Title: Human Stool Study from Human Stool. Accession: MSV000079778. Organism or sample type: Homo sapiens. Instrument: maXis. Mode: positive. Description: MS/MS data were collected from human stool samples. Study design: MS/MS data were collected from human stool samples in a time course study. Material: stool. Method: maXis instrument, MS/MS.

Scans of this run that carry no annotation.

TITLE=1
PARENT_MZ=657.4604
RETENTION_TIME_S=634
|Product m/z|Rel. Int.|
|:---|:---|
|185.0103|130|
|271.0832|238|
|299.1138|191|
|336.1754|479|
|337.1805|934|
|338.1814|218|
|339.1826|283|
|340.1841|134|
|341.1772|130|
|354.1891|160|
|355.1926|1000|
|356.1951|278|
|357.1933|161|
|359.2560|262|

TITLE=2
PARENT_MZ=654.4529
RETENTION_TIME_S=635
|Product m/z|Rel. Int.|
|:---|:---|
|185.0097|120|
|238.0643|89|
|271.0832|140|
|299.1144|117|
|335.1723|123|
|336.1749|633|
|337.1820|740|
|338.1841|177|
|339.1829|193|
|351.2500|105|
|353.1949|102|
|354.1885|260|
|355.1918|1000|
|356.1949|216|

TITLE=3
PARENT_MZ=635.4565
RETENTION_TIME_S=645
|Product m/z|Rel. Int.|
|:---|:---|
|281.2459|119|
|299.2598|117|
|321.2401|275|
|322.2438|87|
|335.2600|78|
|337.2094|927|
|338.2139|266|
|339.2123|137|
|341.2061|131|
|355.2154|1000|
|356.2180|328|
|373.2276|453|
|374.2241|94|
|635.4601|195|

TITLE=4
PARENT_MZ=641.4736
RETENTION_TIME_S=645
|Product m/z|Rel. Int.|
|:---|:---|
|141.1278|45|
|253.2543|58|
|263.2385|36|
|281.2547|63|
|287.2754|43|
|299.2592|121|
|300.2554|38|
|321.2405|65|
|323.2897|53|
|341.2083|35|
|341.6758|43|
|343.2220|1000|
|343.2833|53|
|344.2256|183|

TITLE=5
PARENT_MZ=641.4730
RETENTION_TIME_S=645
|Product m/z|Rel. Int.|
|:---|:---|
|141.1295|55|
|179.1764|26|
|263.2393|31|
|281.2454|54|
|299.2550|134|
|321.2412|72|
|323.2964|39|
|341.2051|41|
|341.6704|28|
|342.2142|27|
|343.2226|1000|
|344.2263|172|
|345.2359|47|
|361.2327|26|

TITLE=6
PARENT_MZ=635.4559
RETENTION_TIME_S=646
|Product m/z|Rel. Int.|
|:---|:---|
|189.1706|81|
|219.2146|86|
|299.2629|81|
|321.2375|402|
|322.2417|93|
|335.2541|152|
|337.2089|884|
|338.2107|283|
|339.2091|154|
|355.2160|1000|
|356.2201|301|
|373.2262|542|
|374.2278|115|
|635.4518|307|

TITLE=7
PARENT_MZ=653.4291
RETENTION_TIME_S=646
|Product m/z|Rel. Int.|
|:---|:---|
|215.0574|295|
|271.0829|230|
|352.1718|124|
|353.1766|348|
|354.1792|119|
|355.1779|354|
|370.1902|111|
|371.1871|1000|
|372.1906|227|
|373.1890|669|
|374.1898|156|
|375.1833|257|
|391.1984|118|
|653.4278|222|

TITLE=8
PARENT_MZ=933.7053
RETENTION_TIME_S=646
|Product m/z|Rel. Int.|
|:---|:---|
|337.2044|109|
|338.2076|21|
|343.2257|17|
|355.2159|216|
|356.2179|55|
|373.2266|114|
|374.2286|21|
|635.4567|1000|
|636.4578|384|
|637.4620|92|
|638.4644|13|
|639.4560|14|

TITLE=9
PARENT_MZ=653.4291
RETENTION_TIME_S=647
|Product m/z|Rel. Int.|
|:---|:---|
|215.0574|257|
|271.0833|194|
|273.0804|146|
|289.0940|149|
|352.1717|136|
|353.1775|393|
|355.1771|313|
|371.1878|1000|
|372.1910|276|
|373.1880|591|
|374.1894|198|
|375.1827|208|
|391.1986|188|
|653.4311|172|

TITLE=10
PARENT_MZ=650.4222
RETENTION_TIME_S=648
|Product m/z|Rel. Int.|
|:---|:---|
|215.0585|144|
|271.0824|136|
|334.1596|89|
|350.1538|194|
|352.1705|275|
|353.1766|428|
|354.1807|110|
|355.1781|192|
|370.1898|207|
|371.1880|1000|
|372.1917|192|
|373.1884|365|
|391.1995|85|
|650.4279|97|

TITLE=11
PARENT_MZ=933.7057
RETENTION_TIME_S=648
|Product m/z|Rel. Int.|
|:---|:---|
|337.2048|125|
|338.2086|23|
|343.2206|21|
|355.2159|229|
|356.2173|58|
|373.2266|105|
|374.2314|24|
|635.4564|1000|
|636.4590|383|
|637.4612|102|
|638.4657|19|

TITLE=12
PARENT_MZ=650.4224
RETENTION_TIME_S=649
|Product m/z|Rel. Int.|
|:---|:---|
|215.0582|141|
|271.0837|162|
|321.2414|76|
|334.1597|82|
|350.1518|162|
|351.1608|75|
|352.1710|256|
|353.1765|296|
|354.1805|100|
|355.1786|169|
|370.1912|201|
|371.1883|1000|
|372.1906|219|
|373.1876|326|

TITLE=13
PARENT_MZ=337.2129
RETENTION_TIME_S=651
|Product m/z|Rel. Int.|
|:---|:---|
|95.0856|861|
|97.1031|458|
|119.0937|569|
|123.1188|715|
|137.1406|500|
|141.1306|1000|
|165.1314|535|
|185.1039|486|
|197.0733|465|
|203.0562|472|
|253.0706|465|
|254.1247|458|
|290.2267|548|
|325.2029|590|

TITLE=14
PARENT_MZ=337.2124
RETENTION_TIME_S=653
|Product m/z|Rel. Int.|
|:---|:---|
|91.0560|406|
|103.0541|388|
|107.0905|606|
|107.1140|406|
|119.0157|588|
|123.1155|500|
|133.1052|677|
|173.1291|1000|
|175.1568|394|
|184.1863|388|
|201.1194|618|
|216.0972|412|
|245.2256|500|
|331.2232|394|

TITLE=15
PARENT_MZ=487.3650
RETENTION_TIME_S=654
|Product m/z|Rel. Int.|
|:---|:---|
|121.0998|27|
|141.1264|26|
|186.0380|27|
|198.1305|26|
|273.1901|28|
|337.2049|88|
|338.2135|49|
|355.2155|147|
|357.2219|34|
|358.2065|32|
|373.2264|101|
|448.1378|27|
|485.3596|33|
|487.3603|1000|

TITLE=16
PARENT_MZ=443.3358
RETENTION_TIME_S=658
|Product m/z|Rel. Int.|
|:---|:---|
|123.1205|30|
|150.1049|31|
|165.0927|53|
|173.0189|33|
|227.1513|32|
|261.1362|42|
|293.0846|39|
|313.2704|40|
|337.2072|35|
|355.2096|43|
|373.2266|33|
|409.3633|32|
|441.2939|53|
|443.3340|1000|

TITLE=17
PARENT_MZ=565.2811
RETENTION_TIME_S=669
|Product m/z|Rel. Int.|
|:---|:---|
|110.9765|79|
|129.0956|71|
|135.9784|67|
|139.0693|70|
|165.0903|121|
|190.0447|68|
|228.0630|73|
|266.1687|76|
|275.0428|70|
|301.0810|68|
|311.2190|75|
|339.2925|175|
|368.3880|69|
|565.2800|1000|

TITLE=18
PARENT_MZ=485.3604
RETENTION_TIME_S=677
|Product m/z|Rel. Int.|
|:---|:---|
|102.0576|92|
|109.1061|91|
|124.9490|88|
|128.0745|87|
|149.9612|94|
|155.0155|84|
|206.0020|84|
|219.0433|96|
|325.2135|98|
|326.2396|102|
|338.3477|152|
|483.3432|147|
|483.4050|91|
|485.3573|1000|

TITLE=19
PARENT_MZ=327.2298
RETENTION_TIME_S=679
|Product m/z|Rel. Int.|
|:---|:---|
|101.1130|106|
|106.0754|73|
|107.0874|83|
|143.0828|73|
|144.9960|79|
|162.9917|76|
|165.1670|98|
|209.0890|83|
|267.1657|126|
|267.2107|83|
|284.0356|87|
|303.1819|93|
|325.2190|109|
|327.2282|1000|

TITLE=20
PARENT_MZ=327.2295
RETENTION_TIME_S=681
|Product m/z|Rel. Int.|
|:---|:---|
|97.9697|95|
|109.1309|115|
|110.1090|100|
|128.1059|95|
|133.1008|156|
|218.8107|108|
|234.9369|104|
|267.1617|150|
|284.3167|102|
|285.1725|98|
|303.1772|248|
|310.2725|111|
|325.2040|271|
|327.2294|1000|

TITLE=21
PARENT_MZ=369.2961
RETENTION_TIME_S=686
|Product m/z|Rel. Int.|
|:---|:---|
|98.9727|336|
|115.9683|390|
|116.9827|392|
|128.9816|349|
|158.9961|362|
|160.9895|390|
|170.9967|600|
|174.9912|662|
|176.9896|408|
|189.0069|533|
|190.9960|382|
|201.0032|410|
|327.2296|621|
|369.2962|1000|

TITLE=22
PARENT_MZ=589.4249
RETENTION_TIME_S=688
|Product m/z|Rel. Int.|
|:---|:---|
|140.0704|65|
|213.1003|59|
|247.2320|62|
|282.1287|178|
|282.9209|60|
|283.1328|82|
|301.1423|64|
|303.1848|80|
|317.1780|70|
|317.2121|68|
|321.2449|87|
|339.2815|57|
|497.1429|61|
|589.4256|1000|

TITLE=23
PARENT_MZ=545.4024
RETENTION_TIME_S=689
|Product m/z|Rel. Int.|
|:---|:---|
|168.0999|52|
|189.1607|49|
|191.1342|56|
|251.0223|56|
|293.2327|47|
|314.9402|47|
|317.1811|122|
|335.1895|107|
|336.1913|52|
|345.2356|50|
|385.1399|56|
|390.2082|49|
|543.3688|49|
|545.4031|1000|

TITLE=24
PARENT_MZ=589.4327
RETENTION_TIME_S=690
|Product m/z|Rel. Int.|
|:---|:---|
|111.9629|123|
|114.0527|74|
|200.0394|86|
|282.1271|93|
|283.1307|98|
|300.1440|106|
|301.1422|78|
|311.1876|82|
|321.2429|98|
|323.2595|122|
|335.2416|121|
|336.2633|83|
|339.2283|114|
|589.4268|1000|

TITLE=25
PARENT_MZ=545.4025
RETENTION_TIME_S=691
|Product m/z|Rel. Int.|
|:---|:---|
|200.1534|85|
|204.9991|72|
|215.1366|87|
|226.8340|88|
|228.1381|70|
|243.1115|73|
|246.9012|74|
|333.2495|77|
|365.2055|71|
|464.1720|71|
|501.3363|92|
|521.2577|112|
|542.4899|90|
|545.4017|1000|

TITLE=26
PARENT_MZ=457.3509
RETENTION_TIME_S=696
|Product m/z|Rel. Int.|
|:---|:---|
|121.1052|57|
|135.1176|71|
|149.1311|95|
|161.1310|85|
|163.1474|85|
|173.1340|65|
|203.1779|75|
|204.1830|87|
|231.2138|80|
|261.1268|55|
|411.3598|126|
|440.1906|52|
|455.3320|63|
|457.3502|1000|

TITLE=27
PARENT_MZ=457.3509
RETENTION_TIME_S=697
|Product m/z|Rel. Int.|
|:---|:---|
|120.0891|68|
|135.1384|86|
|147.1113|68|
|154.9433|70|
|163.1490|95|
|175.1478|69|
|177.1613|81|
|203.1811|100|
|256.0705|73|
|297.2510|89|
|411.3515|143|
|438.3493|63|
|455.3421|62|
|457.3511|1000|

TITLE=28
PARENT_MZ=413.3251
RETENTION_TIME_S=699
|Product m/z|Rel. Int.|
|:---|:---|
|130.9758|79|
|135.0842|84|
|152.0743|84|
|191.1116|103|
|209.0805|79|
|217.1112|90|
|257.1532|89|
|283.8281|80|
|293.1825|198|
|299.1596|89|
|341.8755|105|
|355.1972|124|
|367.1530|80|
|413.3260|1000|

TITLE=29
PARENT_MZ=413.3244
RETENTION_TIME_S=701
|Product m/z|Rel. Int.|
|:---|:---|
|101.0830|78|
|119.0875|106|
|131.0888|80|
|140.9957|80|
|141.9578|89|
|149.0955|89|
|151.0742|92|
|163.1573|83|
|175.0018|78|
|186.9879|86|
|190.0227|90|
|322.3165|80|
|411.3564|83|
|413.3218|1000|

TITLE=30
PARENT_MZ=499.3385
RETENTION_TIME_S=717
|Product m/z|Rel. Int.|
|:---|:---|
|98.9856|170|
|151.0757|124|
|155.0111|210|
|173.0246|122|
|186.9825|134|
|192.0915|134|
|211.8660|151|
|235.9741|120|
|247.1071|120|
|289.0320|120|
|373.2297|120|
|396.2029|134|
|497.3780|170|
|499.3389|1000|

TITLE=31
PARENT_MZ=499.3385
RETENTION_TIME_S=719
|Product m/z|Rel. Int.|
|:---|:---|
|98.9827|138|
|111.1397|145|
|121.0996|154|
|129.0684|138|
|148.0709|163|
|155.0103|295|
|166.0442|147|
|195.0755|167|
|201.8491|143|
|201.8717|158|
|354.3393|147|
|356.7755|292|
|419.0962|136|
|499.3387|1000|

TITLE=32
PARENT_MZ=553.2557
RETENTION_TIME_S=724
|Product m/z|Rel. Int.|
|:---|:---|
|95.0913|53|
|131.0688|114|
|149.0255|62|
|155.0085|116|
|212.0280|52|
|230.0815|57|
|256.9554|58|
|341.9560|58|
|374.7212|54|
|391.1822|57|
|419.1828|113|
|488.1034|54|
|550.6404|54|
|553.2566|1000|

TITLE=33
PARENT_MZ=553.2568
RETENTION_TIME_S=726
|Product m/z|Rel. Int.|
|:---|:---|
|151.0734|55|
|155.0121|54|
|161.0293|56|
|209.0948|60|
|211.0390|81|
|245.9494|54|
|263.2097|56|
|280.2595|55|
|319.2692|57|
|369.3357|58|
|419.1768|182|
|550.6456|72|
|551.2484|61|
|553.2567|1000|

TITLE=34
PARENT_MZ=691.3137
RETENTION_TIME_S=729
|Product m/z|Rel. Int.|
|:---|:---|
|117.0932|93|
|125.0045|137|
|142.0289|90|
|146.1639|91|
|184.0745|515|
|185.0749|130|
|281.0923|95|
|330.1684|109|
|337.2723|336|
|338.2773|113|
|375.2968|104|
|377.2651|285|
|552.5431|283|
|691.3124|1000|

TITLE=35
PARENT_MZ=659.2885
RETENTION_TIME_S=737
|Product m/z|Rel. Int.|
|:---|:---|
|145.1375|28|
|265.2746|38|
|302.1514|28|
|335.2539|56|
|337.2570|34|
|355.2603|31|
|391.1721|43|
|527.1816|28|
|581.2482|25|
|583.2488|72|
|584.2526|41|
|639.3060|43|
|656.1933|26|
|659.2874|1000|

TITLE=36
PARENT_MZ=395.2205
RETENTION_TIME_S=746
|Product m/z|Rel. Int.|
|:---|:---|
|116.9742|353|
|158.9945|871|
|167.0349|379|
|170.9946|740|
|173.0111|564|
|174.9906|1000|
|184.9857|593|
|185.0126|432|
|189.0058|793|
|191.0014|375|
|199.0019|364|
|199.0268|361|
|313.1679|627|
|331.1785|346|

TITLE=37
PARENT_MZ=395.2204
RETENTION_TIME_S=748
|Product m/z|Rel. Int.|
|:---|:---|
|116.9756|397|
|156.9801|381|
|158.9960|769|
|160.9889|450|
|170.9951|656|
|173.0113|1000|
|174.9909|822|
|176.9857|341|
|184.9855|492|
|185.0106|484|
|186.9807|362|
|189.0053|745|
|199.0232|341|
|313.1667|383|

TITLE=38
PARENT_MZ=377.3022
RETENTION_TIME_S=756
|Product m/z|Rel. Int.|
|:---|:---|
|131.0008|651|
|139.0085|257|
|143.0008|547|
|155.0039|253|
|157.0143|279|
|167.0380|383|
|170.9955|1000|
|174.9898|735|
|181.0529|313|
|184.9842|405|
|185.0106|840|
|189.0063|848|
|199.0274|479|
|377.3005|435|

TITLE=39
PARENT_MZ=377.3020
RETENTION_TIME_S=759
|Product m/z|Rel. Int.|
|:---|:---|
|142.9994|272|
|153.0197|502|
|158.9951|215|
|165.0217|220|
|167.0364|237|
|170.9932|534|
|174.9895|714|
|184.9838|384|
|185.0097|875|
|189.0056|1000|
|195.0677|219|
|199.0031|319|
|199.0245|483|
|377.3015|307|

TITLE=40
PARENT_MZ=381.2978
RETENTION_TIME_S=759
|Product m/z|Rel. Int.|
|:---|:---|
|131.0001|280|
|142.9998|383|
|153.0218|370|
|157.0165|260|
|167.0371|318|
|170.9949|595|
|172.9910|279|
|174.9902|435|
|184.9865|292|
|185.0104|1000|
|187.0056|287|
|189.0059|609|
|199.0020|412|
|199.0256|476|

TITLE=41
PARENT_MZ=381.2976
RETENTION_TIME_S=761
|Product m/z|Rel. Int.|
|:---|:---|
|130.9991|352|
|143.0000|330|
|153.0211|400|
|170.9952|964|
|171.0302|375|
|172.9901|427|
|174.9908|743|
|176.9867|338|
|181.0508|393|
|185.0114|815|
|187.0052|417|
|189.0059|1000|
|199.0010|403|
|199.0260|621|

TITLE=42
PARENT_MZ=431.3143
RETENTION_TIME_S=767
|Product m/z|Rel. Int.|
|:---|:---|
|119.0864|202|
|120.0815|246|
|122.0753|141|
|150.0671|257|
|151.0767|735|
|165.0919|172|
|166.0863|200|
|168.1103|141|
|191.1057|537|
|343.2665|139|
|414.3447|357|
|415.3488|289|
|429.3408|135|
|431.3127|1000|

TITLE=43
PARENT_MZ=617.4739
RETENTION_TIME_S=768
|Product m/z|Rel. Int.|
|:---|:---|
|110.0739|136|
|161.1556|132|
|222.9739|129|
|319.2238|625|
|320.2280|436|
|321.2396|705|
|322.2414|238|
|337.2363|160|
|338.1921|156|
|509.4159|131|
|558.0019|138|
|614.4493|190|
|615.4578|1000|
|617.4750|793|

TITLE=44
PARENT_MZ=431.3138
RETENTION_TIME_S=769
|Product m/z|Rel. Int.|
|:---|:---|
|109.1030|116|
|120.0818|104|
|131.0909|84|
|150.0645|125|
|151.0784|182|
|152.0818|117|
|176.0865|81|
|191.1048|115|
|194.9982|84|
|205.1211|123|
|298.1018|96|
|414.3478|176|
|429.3232|110|
|431.3136|1000|

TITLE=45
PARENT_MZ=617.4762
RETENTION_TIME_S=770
|Product m/z|Rel. Int.|
|:---|:---|
|279.0620|181|
|311.9492|197|
|319.2236|1000|
|320.2234|268|
|321.2393|968|
|322.2513|481|
|348.1355|187|
|453.2907|184|
|560.0179|195|
|597.4312|189|
|600.8955|195|
|614.4637|519|
|615.4678|538|
|617.4697|927|

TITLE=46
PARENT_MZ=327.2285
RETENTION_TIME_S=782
|Product m/z|Rel. Int.|
|:---|:---|
|94.0569|102|
|109.0665|89|
|117.9573|112|
|163.0252|91|
|202.8838|102|
|212.8791|104|
|215.8872|91|
|217.8813|100|
|226.1334|89|
|233.8998|186|
|243.8834|127|
|251.9060|161|
|325.2078|165|
|327.2280|1000|

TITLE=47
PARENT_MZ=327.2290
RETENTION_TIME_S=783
|Product m/z|Rel. Int.|
|:---|:---|
|107.0869|109|
|111.0768|112|
|115.9652|153|
|214.0965|100|
|215.8896|254|
|230.8689|154|
|233.9024|130|
|238.8801|150|
|247.0318|106|
|251.9107|132|
|261.8867|124|
|284.2884|104|
|325.2147|159|
|327.2286|1000|

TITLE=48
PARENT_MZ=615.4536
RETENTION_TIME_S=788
|Product m/z|Rel. Int.|
|:---|:---|
|109.1037|128|
|150.1435|152|
|264.2705|277|
|294.8969|132|
|335.2070|140|
|337.2409|170|
|406.9326|156|
|434.3080|162|
|469.4357|144|
|524.7634|136|
|600.4497|130|
|613.4399|148|
|613.5714|146|
|615.4495|1000|

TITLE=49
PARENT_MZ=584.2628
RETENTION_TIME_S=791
|Product m/z|Rel. Int.|
|:---|:---|
|211.0885|41|
|213.1033|21|
|227.1180|34|
|269.1051|60|
|271.1075|29|
|271.1453|21|
|286.1313|263|
|287.1350|40|
|297.1226|70|
|299.1391|1000|
|300.1423|158|
|301.1535|48|
|511.2345|27|
|584.2639|51|

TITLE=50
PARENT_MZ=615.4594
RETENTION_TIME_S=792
|Product m/z|Rel. Int.|
|:---|:---|
|138.0572|69|
|195.1313|69|
|219.1699|73|
|264.2702|99|
|299.2017|68|
|321.2384|78|
|329.2453|247|
|335.2204|193|
|337.2348|264|
|339.2501|145|
|557.4520|71|
|600.0328|86|
|613.5956|70|
|615.4593|1000|

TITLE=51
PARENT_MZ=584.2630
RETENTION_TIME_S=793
|Product m/z|Rel. Int.|
|:---|:---|
|221.1527|23|
|224.1051|28|
|227.1151|98|
|269.1041|43|
|271.1083|31|
|284.1125|20|
|286.1307|314|
|287.1345|49|
|297.1198|84|
|299.1389|1000|
|300.1418|186|
|301.1508|32|
|504.3565|22|
|584.2597|80|

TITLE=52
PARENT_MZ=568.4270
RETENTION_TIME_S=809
|Product m/z|Rel. Int.|
|:---|:---|
|119.0874|515|
|131.0863|572|
|133.1016|688|
|143.0885|578|
|145.1019|1000|
|147.1184|882|
|157.1013|733|
|159.1158|781|
|183.1162|671|
|197.1330|644|
|209.1321|519|
|211.1458|827|
|225.1628|460|
|338.2620|620|

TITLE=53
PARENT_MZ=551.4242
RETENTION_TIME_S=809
|Product m/z|Rel. Int.|
|:---|:---|
|105.0732|853|
|110.1029|679|
|119.0861|753|
|121.1028|895|
|133.0997|842|
|135.1187|647|
|145.1000|1000|
|149.1348|616|
|159.1147|800|
|171.1173|721|
|173.1340|806|
|185.1327|632|
|197.1307|758|
|201.1646|795|

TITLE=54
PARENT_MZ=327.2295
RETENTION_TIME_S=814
|Product m/z|Rel. Int.|
|:---|:---|
|186.2144|158|
|192.8773|124|
|203.8902|134|
|217.8854|128|
|220.8657|121|
|228.8980|144|
|240.8761|133|
|243.8819|150|
|256.2713|165|
|262.8900|150|
|263.8884|144|
|284.2923|172|
|324.3176|156|
|327.2299|1000|

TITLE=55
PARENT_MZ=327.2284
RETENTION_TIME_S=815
|Product m/z|Rel. Int.|
|:---|:---|
|102.0906|86|
|210.8841|142|
|220.8633|101|
|221.8684|110|
|233.9015|225|
|235.8941|118|
|238.8730|101|
|243.8901|157|
|251.9156|99|
|284.2993|101|
|320.0184|99|
|325.2089|127|
|325.3265|110|
|327.2289|1000|

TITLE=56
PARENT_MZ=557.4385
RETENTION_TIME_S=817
|Product m/z|Rel. Int.|
|:---|:---|
|95.0903|47|
|105.9054|48|
|146.0966|45|
|160.0770|50|
|183.0539|53|
|236.9888|47|
|266.2817|48|
|284.2891|91|
|477.2598|48|
|537.5416|93|
|538.5414|57|
|555.3826|71|
|555.7490|55|
|557.4399|1000|

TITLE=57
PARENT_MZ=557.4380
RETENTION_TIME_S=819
|Product m/z|Rel. Int.|
|:---|:---|
|105.0719|56|
|123.1249|54|
|132.0891|60|
|147.9958|56|
|217.1260|63|
|233.0115|56|
|284.1790|55|
|294.2523|57|
|367.4225|60|
|375.2325|56|
|429.3557|56|
|536.5383|66|
|537.5525|69|
|557.4385|1000|

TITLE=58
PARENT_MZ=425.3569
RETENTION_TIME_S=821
|Product m/z|Rel. Int.|
|:---|:---|
|116.9835|59|
|118.9669|59|
|125.0956|52|
|158.9920|94|
|160.9868|64|
|162.9872|69|
|169.9913|55|
|170.9912|76|
|179.0132|52|
|181.0557|53|
|231.0417|72|
|257.0858|53|
|326.9505|62|
|425.3605|1000|

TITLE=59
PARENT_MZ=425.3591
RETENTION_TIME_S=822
|Product m/z|Rel. Int.|
|:---|:---|
|150.9828|35|
|151.0780|34|
|163.1078|35|
|170.9993|31|
|174.9883|63|
|189.0401|31|
|198.9987|48|
|205.1240|32|
|211.0103|36|
|350.6818|34|
|361.2045|39|
|385.3694|31|
|423.2001|33|
|425.3601|1000|

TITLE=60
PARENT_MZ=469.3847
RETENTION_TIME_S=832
|Product m/z|Rel. Int.|
|:---|:---|
|132.0801|78|
|155.0075|74|
|159.1227|72|
|214.2479|73|
|241.0915|73|
|247.2006|65|
|256.9934|72|
|261.9531|79|
|267.0706|70|
|341.1916|89|
|375.2521|68|
|452.5070|83|
|466.5306|146|
|469.3857|1000|

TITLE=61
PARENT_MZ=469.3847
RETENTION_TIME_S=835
|Product m/z|Rel. Int.|
|:---|:---|
|147.0184|97|
|160.0740|86|
|164.1162|85|
|209.9148|86|
|221.0012|97|
|247.2135|95|
|252.2635|112|
|350.1093|86|
|428.3153|88|
|429.3443|88|
|449.2914|97|
|466.5295|189|
|467.5539|112|
|469.3847|1000|

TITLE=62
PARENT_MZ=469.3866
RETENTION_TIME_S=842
|Product m/z|Rel. Int.|
|:---|:---|
|158.0589|106|
|205.1238|91|
|236.0809|99|
|242.1978|137|
|249.1767|91|
|331.1983|87|
|385.2056|88|
|420.3223|87|
|423.2738|101|
|451.4760|123|
|466.5110|90|
|466.5378|88|
|467.5376|251|
|469.3846|1000|

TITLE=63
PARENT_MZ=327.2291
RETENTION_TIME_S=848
|Product m/z|Rel. Int.|
|:---|:---|
|115.9647|194|
|163.0966|129|
|192.8717|158|
|215.8860|176|
|220.8663|315|
|228.8894|158|
|229.9008|122|
|233.9009|177|
|238.8798|133|
|243.8838|150|
|267.1316|126|
|304.7897|139|
|325.2094|203|
|327.2261|1000|

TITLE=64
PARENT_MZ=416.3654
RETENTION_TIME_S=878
|Product m/z|Rel. Int.|
|:---|:---|
|108.0581|55|
|122.0839|65|
|150.0662|338|
|151.0760|1000|
|152.0806|307|
|163.0727|95|
|164.0824|69|
|173.1291|56|
|176.0811|104|
|177.0894|86|
|191.1058|138|
|192.1177|106|
|197.0129|55|
|416.3630|283|

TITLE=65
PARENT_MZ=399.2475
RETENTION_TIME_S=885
|Product m/z|Rel. Int.|
|:---|:---|
|107.0830|226|
|109.1041|313|
|119.0877|249|
|121.1009|1000|
|135.1182|268|
|135.1407|254|
|136.1222|302|
|149.1305|291|
|161.1347|606|
|163.1487|335|
|172.1377|307|
|193.1940|380|
|233.2266|243|
|369.3482|517|

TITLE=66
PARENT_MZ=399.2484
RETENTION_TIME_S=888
|Product m/z|Rel. Int.|
|:---|:---|
|107.0862|637|
|109.1026|503|
|123.1166|715|
|125.1326|625|
|127.1494|615|
|140.1237|436|
|145.1071|676|
|149.1305|553|
|158.0165|425|
|161.1358|1000|
|173.1383|682|
|179.1858|425|
|229.1948|425|
|369.3549|844|

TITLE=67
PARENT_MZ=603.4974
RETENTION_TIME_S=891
|Product m/z|Rel. Int.|
|:---|:---|
|122.8341|77|
|229.8769|131|
|231.0417|93|
|292.8093|72|
|313.2776|84|
|321.2407|721|
|321.7782|84|
|322.2453|336|
|337.2093|75|
|418.3977|99|
|505.3635|77|
|600.4781|71|
|601.5303|80|
|603.4957|1000|

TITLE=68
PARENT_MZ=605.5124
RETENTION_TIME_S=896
|Product m/z|Rel. Int.|
|:---|:---|
|192.1418|117|
|205.2018|133|
|247.2017|100|
|321.2405|142|
|323.2561|663|
|324.2585|293|
|324.3048|118|
|429.1726|106|
|515.3469|107|
|557.3878|100|
|598.3508|100|
|603.4028|144|
|603.4942|204|
|605.5108|1000|

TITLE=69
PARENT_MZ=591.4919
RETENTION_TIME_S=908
|Product m/z|Rel. Int.|
|:---|:---|
|99.1218|137|
|211.1974|150|
|295.2200|344|
|296.2215|112|
|307.9093|117|
|321.0746|121|
|323.2518|183|
|411.6533|143|
|465.4513|121|
|547.0330|126|
|559.6905|141|
|589.4127|115|
|589.4847|405|
|591.4907|1000|

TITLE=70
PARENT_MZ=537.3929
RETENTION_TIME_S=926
|Product m/z|Rel. Int.|
|:---|:---|
|137.1315|77|
|211.1484|79|
|236.2371|130|
|252.2650|138|
|264.2679|1000|
|264.3093|76|
|265.2657|220|
|282.2744|196|
|308.9985|74|
|437.3452|68|
|508.2609|71|
|518.0409|88|
|535.3243|194|
|537.3912|197|

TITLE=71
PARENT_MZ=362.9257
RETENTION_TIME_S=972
|Product m/z|Rel. Int.|
|:---|:---|
|90.9799|117|
|158.9651|1000|
|191.0703|89|
|197.1181|85|
|216.1486|76|
|226.9509|115|
|227.9421|86|
|243.1478|76|
|249.2200|75|
|259.1579|72|
|261.0654|75|
|261.2227|142|
|303.0664|108|
|361.3624|81|

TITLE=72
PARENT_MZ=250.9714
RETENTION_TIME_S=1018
|Product m/z|Rel. Int.|
|:---|:---|
|97.9930|244|
|113.9610|104|
|114.9635|180|
|115.9595|1000|
|117.9623|110|
|129.8801|104|
|133.9734|244|
|145.0674|105|
|165.0388|145|
|167.9183|201|
|183.0401|107|
|208.9357|125|
|222.9105|105|
|238.9385|104|
